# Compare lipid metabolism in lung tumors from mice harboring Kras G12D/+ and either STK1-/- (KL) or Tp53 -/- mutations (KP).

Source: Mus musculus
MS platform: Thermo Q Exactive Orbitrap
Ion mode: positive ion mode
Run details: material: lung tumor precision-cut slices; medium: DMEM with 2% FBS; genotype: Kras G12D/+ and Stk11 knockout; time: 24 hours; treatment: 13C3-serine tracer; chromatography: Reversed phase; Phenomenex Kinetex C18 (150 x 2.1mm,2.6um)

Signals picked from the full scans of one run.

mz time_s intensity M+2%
483.272 367 5.9e5 -
546.309 368 2.5e6 5
564.319 368 1.0e6 -
586.301 368 8.5e5 -
484.384 369 3.7e6 6
291.253 369 8.0e5 -
489.298 370 3.2e6 3
511.280 370 5.8e5 -
359.221 371 1.6e6 -
355.224 371 1.5e6 -
381.203 371 6.1e5 -
354.231 372 7.3e5 32
440.358 372 3.6e6 3
417.336 372 2.1e6 3
421.232 372 1.1e6 -
289.154 373 2.2e6 -
533.337 373 1.1e6 -
337.273 373 2.5e6 -
652.382 373 2.0e6 5
531.269 373 6.6e5 -
383.204 374 1.4e6 -
259.154 374 1.2e6 -
335.125 374 9.1e5 -
509.287 374 8.6e5 -
361.222 374 5.1e6 2
666.397 374 2.9e6 8
313.143 374 2.3e6 -
476.303 375 2.0e6 3
603.293 375 1.1e6 -
304.289 375 1.1e6 -
385.273 375 1.0e6 -
440.282 375 9.7e5 -
361.273 375 8.8e5 -
579.293 375 7.2e5 -
458.292 376 2.3e6 -
498.285 376 1.2e6 -
621.303 376 7.3e5 -
627.293 376 6.7e5 -
396.332 376 2.7e6 -
492.308 377 2.0e6 -
